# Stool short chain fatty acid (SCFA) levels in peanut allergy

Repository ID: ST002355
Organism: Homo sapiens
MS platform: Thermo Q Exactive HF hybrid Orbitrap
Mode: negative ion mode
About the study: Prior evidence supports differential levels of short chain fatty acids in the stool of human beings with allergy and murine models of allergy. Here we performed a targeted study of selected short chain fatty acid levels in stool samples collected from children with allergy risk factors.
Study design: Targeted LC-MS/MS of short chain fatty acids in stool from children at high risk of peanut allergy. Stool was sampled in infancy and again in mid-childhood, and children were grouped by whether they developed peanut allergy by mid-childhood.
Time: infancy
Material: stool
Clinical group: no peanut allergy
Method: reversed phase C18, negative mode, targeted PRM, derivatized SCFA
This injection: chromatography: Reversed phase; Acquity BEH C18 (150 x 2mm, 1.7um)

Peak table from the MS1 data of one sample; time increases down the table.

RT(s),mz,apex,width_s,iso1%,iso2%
365,209.9185,7.8e3,59,-,-
365,189.8700,5.6e3,40,-,-
366,179.9804,7.4e3,63,-,-
366,151.0391,7.4e3,63,-,-
366,180.8120,7.2e3,7,-,-
366,255.0332,7.0e3,63,-,-
366,156.0657,5.8e3,17,-,-
366,168.9230,5.3e3,7,-,-
366,226.9004,5.2e3,13,-,-
366,171.0192,7.2e3,4,-,-
366,163.0392,6.5e3,8,-,-
366,345.8643,6.2e3,52,-,-
366,240.9939,1.2e4,4,-,-
366,162.8382,1.1e4,38,-,-
366,263.8894,5.9e3,7,-,-
366,161.8932,5.3e3,8,-,-
367,266.0783,1.9e4,3,-,-
367,190.0139,9.2e3,3,-,-
367,292.8705,6.6e3,63,-,-
367,159.8859,5.7e3,3,-,-
367,375.8439,5.5e3,10,-,-
367,341.9058,5.0e3,3,-,-
367,174.9967,1.3e4,4,-,-
367,235.9908,9.2e3,4,-,-
367,181.0162,8.1e3,4,-,-
367,318.8750,6.9e3,52,-,-
367,180.8119,6.4e3,19,-,-
367,314.9241,5.3e3,9,-,-
367,359.8527,4.9e3,3,-,-
367,167.8358,1.9e4,61,-,-
367,365.8892,8.3e3,14,-,-
367,181.9312,5.3e3,17,-,-
367,207.9846,4.9e3,2,-,-
368,261.1345,1.1e4,22,-,-
368,403.1738,8.1e3,3,-,-
368,153.9959,7.5e3,3,-,-
368,345.9018,5.8e3,8,-,-
368,196.8941,5.4e3,15,-,-
368,268.9207,5.1e3,4,-,-
368,433.8368,5.1e3,3,-,-
368,182.9208,4.9e3,4,-,-
368,168.9478,7.2e3,2,-,-
368,283.9470,6.8e3,14,-,-
368,191.9301,6.2e3,10,-,-
368,309.8565,6.1e3,15,-,-
368,259.0137,5.6e3,22,-,-
368,301.9411,5.4e3,2,-,-
368,194.9365,5.1e3,8,-,-
368,236.7587,5.0e3,7,-,-
369,458.0434,1.6e4,3,-,-
369,426.0327,1.6e4,3,-,-
369,179.0342,8.3e3,50,-,-
369,453.0516,6.1e3,2,-,-
369,369.0709,5.3e3,3,-,-
369,342.8251,4.9e3,3,-,-
369,231.8630,5.3e3,5,-,-
369,272.8899,5.1e3,12,-,-
369,384.0687,7.5e3,3,-,-
369,303.0736,6.1e3,1,-,-
369,264.0627,1.2e4,3,-,-
369,263.1500,9.4e3,38,-,-
369,180.8127,7.0e3,5,-,-
369,187.9412,6.6e3,64,-,-
370,370.0782,1.2e4,3,-,-
370,172.9289,5.0e3,5,-,-
370,211.0971,1.5e4,68,-,-
370,271.1189,6.3e3,16,-,-
370,237.9243,5.6e3,9,-,-
370,231.0873,5.5e3,15,-,-
370,241.1080,5.2e3,10,-,-
370,430.9286,5.1e3,2,-,-
371,306.9377,5.5e3,8,-,-
371,160.9145,9.5e3,9,-,-
371,332.0890,7.5e3,2,-,-
371,181.0157,7.5e3,5,-,-
371,244.8974,6.1e3,26,-,-
371,187.0137,5.9e3,12,-,-
371,239.0923,5.9e3,30,-,-
371,245.0665,4.8e3,2,-,-
372,235.9904,8.5e3,6,-,-
372,161.8932,6.1e3,21,-,-
372,163.0392,5.7e3,4,-,-
372,242.8752,5.3e3,3,-,-
372,159.8859,5.2e3,5,-,-
372,406.0918,8.1e3,2,-,-
372,463.8962,6.9e3,46,-,-
372,392.8699,5.9e3,43,-,-
372,389.1018,5.8e3,1,-,-
372,168.9479,7.6e3,4,-,-
372,391.8971,5.8e3,9,-,-
372,385.9392,5.1e3,6,-,-
372,314.9242,4.8e3,5,-,-
372,423.0081,9.1e3,2,-,-
373,241.1021,9.9e3,3,-,-
373,286.9122,7.3e3,19,-,-
373,324.8589,6.1e3,11,-,-
373,268.9209,4.9e3,3,-,-
373,238.0831,9.2e3,3,-,-
373,153.9323,5.9e3,36,-,-
373,194.9365,5.5e3,2,-,-
373,375.8441,5.5e3,2,-,-
373,165.8936,5.0e3,3,-,-
373,168.9802,5.0e3,3,-,-
374,168.8354,6.4e3,5,-,-
374,373.9054,5.9e3,5,-,-
374,236.9362,5.0e3,7,-,-
374,345.9019,4.9e3,5,-,-
374,295.0506,9.3e3,3,-,-
374,424.8185,6.1e3,18,-,-
374,263.8895,5.6e3,11,-,-
374,191.9300,5.3e3,13,-,-
374,225.0016,5.2e3,4,-,-
374,220.9236,5.1e3,2,-,-
374,255.8220,9.8e3,62,-,-
374,245.1029,9.7e3,57,-,-
374,172.8295,5.6e3,5,-,-
374,239.9349,5.0e3,3,-,-
374,173.0449,5.0e3,2,-,-
374,284.8863,4.8e3,1,-,-
375,170.8324,8.8e3,24,-,-
375,168.9478,6.6e3,3,-,-
375,180.9119,6.1e3,10,-,-
375,160.9144,8.2e3,3,-,-
375,433.8370,5.7e3,9,-,-
375,197.8074,5.2e3,9,-,-
375,231.1236,6.1e3,25,-,-
375,340.0787,5.2e3,3,-,-
376,353.9589,1.3e4,3,-,-
376,355.9566,9.7e3,3,-,-
376,320.0638,5.6e3,2,-,-
376,196.8941,5.4e3,7,-,-
376,383.8516,5.1e3,2,-,-
376,197.9225,2.1e4,65,-,-
376,175.0604,5.1e3,4,-,-
376,168.9231,5.0e3,4,-,-
376,342.8250,5.0e3,5,-,-
376,273.0982,5.6e3,15,-,-
376,295.9054,5.0e3,7,-,-
376,246.9235,4.9e3,5,-,-
377,469.9132,5.5e3,39,-,-
377,200.1287,6.9e3,20,-,-
377,389.8918,6.7e3,54,-,-
378,398.8868,5.7e3,6,-,-
378,159.9644,5.5e3,12,-,-
378,375.8440,4.9e3,8,-,-
378,360.8580,5.5e3,12,-,-
378,204.9562,4.8e3,6,-,-
379,160.9145,8.6e3,5,-,-
379,337.8891,7.6e3,64,-,-
379,259.0137,6.9e3,23,-,-
379,462.8795,5.3e3,17,-,-
379,202.9604,5.2e3,3,-,-
379,180.8127,4.9e3,3,-,-
379,358.8611,5.9e3,32,-,-
379,320.8910,8.0e3,65,-,-
379,384.8750,5.0e3,3,-,-
379,323.0998,9.4e3,2,-,-
379,236.9362,5.3e3,8,-,-
380,180.9300,1.0e4,4,-,-
380,291.1100,5.1e3,2,-,-
380,268.9208,4.8e3,4,-,-
380,219.8623,5.9e3,9,-,-
380,404.1773,5.2e3,1,-,-
380,417.9253,6.9e3,20,-,-
380,201.1127,5.3e3,17,-,-
380,259.1188,4.8e3,8,-,-
381,169.8327,1.6e4,50,-,-
381,201.0763,9.1e3,49,-,-
381,168.9475,6.3e3,2,-,-
381,165.8936,5.0e3,6,-,-
381,403.1738,2.5e4,3,-,-
381,287.0787,6.1e3,2,-,-
381,312.9355,5.2e3,14,-,-
381,239.1287,5.1e3,7,-,-
382,168.9481,7.0e3,7,-,-
382,352.8728,6.3e3,15,-,-
382,174.9153,1.1e4,4,-,-
382,397.1003,1.0e4,3,-,-
382,180.9302,1.0e4,2,-,-
382,180.8125,8.7e3,8,-,-
382,390.8922,4.9e3,2,-,-
382,351.0948,2.1e4,3,-,-
382,350.8585,5.2e3,6,-,-
383,207.9756,9.0e3,65,-,-
383,191.9310,7.5e3,9,-,-
383,390.8747,5.8e3,32,-,-
383,400.1114,5.5e3,2,-,-
383,424.8186,5.2e3,10,-,-
383,312.8851,4.9e3,2,-,-
383,398.8869,4.9e3,3,-,-
383,235.9903,1.0e4,15,-,-
383,181.0157,9.0e3,15,-,-
383,317.8923,7.5e3,64,-,-
383,373.9054,5.2e3,10,-,-
383,332.9322,5.1e3,4,-,-
383,337.1156,1.8e4,3,-,-
383,174.9964,1.4e4,15,-,-
383,241.0691,8.5e3,4,-,-
383,278.0783,5.8e3,3,-,-
383,170.8701,6.8e3,14,-,-
